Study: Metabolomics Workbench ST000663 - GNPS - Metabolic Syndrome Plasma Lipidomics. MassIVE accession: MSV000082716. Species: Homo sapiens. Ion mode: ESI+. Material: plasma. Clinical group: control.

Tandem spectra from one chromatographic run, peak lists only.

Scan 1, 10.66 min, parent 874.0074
# MZ  Height
252.2607  201
573.4891  212
574.4974  288
574.6056  372
575.5099  552
576.5042  858
576.5316  284
576.6062  208
578.5267  243
599.4969  356
600.5098  1000
786.5961  385
856.7639  462
856.8659  499

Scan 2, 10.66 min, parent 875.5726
# MZ  Height
184.0824  44
575.4844  245
575.5027  308
576.5107  275
577.5178  1000
578.5155  232
601.5007  120
601.5227  80
602.5063  134
602.5262  67
603.5416  513
859.7548  32
859.8251  96
875.5792  129

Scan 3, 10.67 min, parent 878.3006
# MZ  Height
265.2520  24
575.5025  43
576.5063  86
577.5185  529
578.5219  1000
579.5320  52
580.5363  77
603.5341  312
604.5377  681
860.7737  38

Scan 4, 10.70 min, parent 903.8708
# MZ  Height
265.2522  26
576.5045  32
577.5166  26
578.5200  48
601.5173  259
602.5211  473
603.5325  632
604.5356  1000
605.5493  237
606.5513  419
629.5472  43
630.5513  100
886.7903  154
900.9100  31

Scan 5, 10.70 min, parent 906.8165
# MZ  Height
576.4998  28
577.5076  19
601.5276  19
602.5219  45
603.5296  86
604.5320  171
605.5372  215
606.5444  213
607.5489  161
608.5615  76
609.5637  56
632.5605  19
889.7991  30
906.8294  1000

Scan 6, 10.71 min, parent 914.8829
# MZ  Height
264.2687  145
593.5541  202
601.5184  268
612.6039  191
614.6176  335
615.5288  237
617.5425  367
627.5278  172
630.6223  471
632.6320  489
896.8754  1000
897.7654  142
907.7662  272
914.8882  404

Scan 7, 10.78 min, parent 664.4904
# MZ  Height
277.2170  87
369.3486  1000
440.2031  73
552.3206  82
552.3376  245
608.4075  214
647.5775  353
664.4968  291

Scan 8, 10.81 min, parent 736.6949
# MZ  Height
88.0771  67
88.1133  1000
116.1432  49
179.0003  57
194.9938  32
369.3444  154
370.3625  25
431.2632  41
449.2975  125
465.2937  28
701.5699  268
719.5883  166
719.6183  26
736.6898  664

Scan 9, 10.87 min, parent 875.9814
# MZ  Height
314.2762  35
575.5023  466
576.5056  935
577.5171  460
578.5198  744
601.5156  518
602.5193  1000
603.5322  60
604.5389  127
690.6384  53
788.6064  48
788.6240  46
858.7432  99
858.7730  73

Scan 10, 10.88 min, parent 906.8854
# MZ  Height
577.5176  221
578.5212  55
579.5259  58
603.5342  166
604.5378  529
605.5433  807
606.5532  834
607.5573  1000
608.5673  52
609.5715  54
632.5688  67
633.5775  222
889.8093  62
903.9233  30

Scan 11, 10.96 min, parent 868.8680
# MZ  Height
579.5321  266
580.5367  923
581.5394  1000

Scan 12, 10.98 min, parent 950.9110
# MZ  Height
60.0889  8
88.1171  8
102.1290  326
300.2838  9
369.3544  18
651.5324  17
679.5554  7
871.7593  12
879.7253  23
879.7731  12
933.5234  8
950.9071  1000

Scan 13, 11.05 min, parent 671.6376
# MZ  Height
148.1216  21
149.1274  23
162.1346  21
165.1641  22
205.1863  26
217.1909  24
220.2187  26
244.2169  21
287.2664  22
369.3528  293
370.3566  930
371.3583  1000
372.3607  445
671.6407  420

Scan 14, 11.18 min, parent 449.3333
# MZ  Height
59.0627  911
88.1126  30
262.9781  21
344.9748  47
368.3341  24
449.3376  1000

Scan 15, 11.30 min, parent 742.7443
# MZ  Height
81.0690  34
83.0864  63
95.0893  85
111.1241  40
184.0715  254
221.1496  74
259.1956  60
277.2127  104
447.4872  232
707.5408  233
707.5878  33
725.4641  101
725.7079  770
742.7552  1000

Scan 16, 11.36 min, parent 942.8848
# MZ  Height
369.3562  30
573.4939  28
593.5822  21
599.5012  83
601.5222  36
603.5275  18
643.5983  154
645.6171  679
647.6278  70
669.6207  79
671.6225  34
925.8539  199
925.8919  53
942.8765  1000

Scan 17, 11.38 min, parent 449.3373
# MZ  Height
59.0623  1000
150.0525  24
361.0326  75
449.3377  873

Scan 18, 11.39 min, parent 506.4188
# MZ  Height
88.1136  209
102.1308  106
116.1441  1000
207.0877  58
247.1044  27

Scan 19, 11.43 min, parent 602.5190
# MZ  Height
88.1138  1000
441.3258  60
602.5272  730

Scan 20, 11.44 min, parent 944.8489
# MZ  Height
369.3499  87
576.4992  41
602.5182  16
623.5744  166
645.5710  27
645.6110  130
647.5715  708
649.5925  39
671.6414  19
944.8439  1000

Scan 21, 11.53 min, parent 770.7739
# MZ  Height
97.1016  29
184.0735  29
277.2158  32
447.4880  50
473.5091  114
475.5216  178
492.5545  29
629.6255  40
641.6204  59
643.6453  37
683.6675  31
705.4586  30
753.7434  956
770.7725  1000

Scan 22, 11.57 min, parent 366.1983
# MZ  Height
88.1127  497
201.0442  109
277.2078  60
279.0943  1000
331.2616  57
366.1930  77

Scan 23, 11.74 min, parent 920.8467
# MZ  Height
367.3471  66
369.3520  174
473.4394  37
535.4682  61
577.5211  56
579.5331  42
619.6017  64
621.6127  100
623.5771  1000
647.5638  151
647.6312  408
860.6008  50
903.7519  41
920.8401  811

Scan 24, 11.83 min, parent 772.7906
# MZ  Height
97.1024  35
111.1174  26
125.1332  30
184.0741  26
279.2324  54
298.2752  46
475.5235  494
492.5508  70
517.4996  31
571.6161  58
643.6357  49
657.6541  26
755.7625  1000
772.7889  938

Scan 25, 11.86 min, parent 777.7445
# MZ  Height
369.3457  39
370.3533  11
464.2164  29
662.6324  35
717.3126  18
717.4499  104
717.4762  43
777.7419  1000

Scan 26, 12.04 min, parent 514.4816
# MZ  Height
88.1136  1000
116.1431  67
454.1689  22
514.4818  374

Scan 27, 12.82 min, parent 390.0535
# MZ  Height
88.1125  230
107.9690  381
149.0243  709
220.9723  273
264.0178  397
271.9444  504
276.9032  407
289.9526  104
294.9073  315
329.8926  556
329.9626  1000
346.0236  455
349.0579  229
355.0699  288

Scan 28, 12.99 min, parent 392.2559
# MZ  Height
57.0728  23
71.0877  33
113.1325  21
121.0288  23
149.0234  1000
150.0268  503
167.0339  119
168.0375  64
271.9413  46
279.1584  27
280.1631  56

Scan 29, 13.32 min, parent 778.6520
# MZ  Height
209.0110  38
221.0468  146
237.0418  97
461.2903  33
473.3301  162
479.2997  38
489.3262  48
491.3413  192
507.3366  54
725.6080  84
731.5764  52
743.6194  1000
761.6317  302
778.6586  833

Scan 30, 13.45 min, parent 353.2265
# MZ  Height
149.0258  5
232.9221  29
232.9796  5
250.9312  8
262.0899  11
292.8651  9
292.9756  7
293.0046  13
336.2189  6
353.2310  1000

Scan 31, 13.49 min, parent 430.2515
# MZ  Height
88.1133  921
102.1283  35
151.0945  29
333.2930  50
369.9491  197
369.9662  59
413.3002  56
430.2498  1000

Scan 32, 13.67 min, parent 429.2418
# MZ  Height
88.1136  48
89.1188  6
102.1300  48
128.9553  23
164.9531  9
368.9551  104
368.9893  26
369.1920  84
370.9656  52
383.3374  93
429.2387  1000

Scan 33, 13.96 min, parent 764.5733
# MZ  Height
102.1288  117
579.5340  375
764.5698  1000

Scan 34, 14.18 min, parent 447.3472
# MZ  Height
149.0225  1000
167.0313  50
282.9666  131
308.9914  343
327.0092  353
333.2928  570
342.9355  145
345.0191  145
365.1317  783
365.1419  149
387.0262  844
387.1989  614
429.0908  242

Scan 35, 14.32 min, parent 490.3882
# MZ  Height
88.1137  61
100.1130  314
371.2434  1000
490.3872  347

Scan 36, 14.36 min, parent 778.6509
# MZ  Height
209.0087  33
221.0473  124
237.0429  100
239.0605  45
253.0378  34
473.3290  134
479.3029  48
489.3252  26
491.3385  245
725.6110  59
731.5879  53
743.6248  1000
761.6338  279
778.6622  789

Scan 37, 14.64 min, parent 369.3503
# MZ  Height
135.1150  41
147.1198  72
161.1333  83
164.9537  241
182.9646  80
192.9595  71
249.0440  74
266.9784  1000
309.0242  64
309.0572  38
311.1229  57
327.0737  39
334.2872  47
369.3512  802

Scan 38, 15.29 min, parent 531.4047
# MZ  Height
71.0865  8
73.0339  12
85.1061  17
105.0022  105
273.1922  45
291.1964  23
339.0728  38
345.2084  68
357.0932  17
531.4083  1000

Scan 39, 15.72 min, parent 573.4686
# MZ  Height
59.0632  317
88.1119  15
182.1915  62
183.1927  7
413.2677  33
415.2641  11
453.1917  58
493.1650  12
513.1943  37
513.2191  98
573.4642  1000

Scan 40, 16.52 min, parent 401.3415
# MZ  Height
59.0637  57
88.1136  261
89.1157  81
175.1144  21
239.0238  20
280.9344  48
280.9826  21
289.0699  135
296.9549  74
340.9853  70
341.0967  158
365.3147  49
383.3300  78
401.3415  1000

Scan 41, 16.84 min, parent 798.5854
# MZ  Height
113.1325  23
149.0238  216
167.0347  77
261.1489  36
279.1578  103
391.2846  1000
408.3117  43
798.5964  125

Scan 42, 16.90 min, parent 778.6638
# MZ  Height
209.0121  37
221.0482  117
237.0425  105
253.0370  26
461.2969  31
473.3306  153
479.3097  28
491.3405  183
507.3352  41
731.5847  30
743.6212  1000
760.6593  45
761.6346  250
778.6558  630

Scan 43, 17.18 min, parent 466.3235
# MZ  Height
74.1017  44
88.1133  1000
406.0391  68
449.1071  143

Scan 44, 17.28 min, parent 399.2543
# MZ  Height
180.9771  65
199.0729  123
214.9576  32
234.9021  115
252.9610  31
256.9640  354
274.9777  137
279.0607  32
299.1615  159
338.9677  1000
339.1548  165
356.9796  197
381.3146  33
399.2487  591

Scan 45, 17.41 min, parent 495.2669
# MZ  Height
301.1432  36
413.2653  1000
495.2720  125

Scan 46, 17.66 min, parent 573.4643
# MZ  Height
59.0631  349
88.1136  10
182.1931  81
183.1965  60
413.2626  105
414.2703  11
415.2864  42
453.1789  11
513.2079  12
513.2383  23
573.4633  1000

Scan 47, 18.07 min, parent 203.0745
# MZ  Height
82.9983  373
83.0072  63
101.0104  1000
102.9552  28
102.9645  74
111.0028  51
119.0197  427
143.0185  303
143.0542  439
143.0748  83
161.0301  141
161.0681  326
161.1060  53
203.0718  89

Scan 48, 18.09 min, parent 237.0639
# MZ  Height
54.9871  44
88.9358  26
98.9761  1000
116.9678  183
116.9865  51
117.0252  28
158.9973  446
159.0320  259
177.0084  160
177.0432  86
195.0376  149
219.0216  55
219.0542  75
219.0858  26

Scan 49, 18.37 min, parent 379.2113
# MZ  Height
149.0228  85
154.9312  86
172.9445  155
196.9421  80
214.9539  1000
232.9632  217
256.9645  272
256.9960  113
258.9567  154
258.9693  69
274.9783  96
275.0142  122
276.9575  61
318.9726  70

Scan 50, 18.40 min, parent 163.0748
# MZ  Height
51.0270  201
59.0122  72
77.0411  598
89.0635  244
102.9690  310
103.0153  95
105.0356  1000
107.0776  73
120.0862  103
121.0645  52
121.0754  103
135.1072  246
145.0660  85
147.0877  114

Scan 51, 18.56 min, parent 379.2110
# MZ  Height
149.0218  60
154.9329  88
172.9444  114
196.9436  60
214.9548  1000
232.9646  237
256.9690  306
257.0053  88
258.9615  182
274.9751  179
275.0094  153
276.9821  63
294.9825  44
318.9995  116
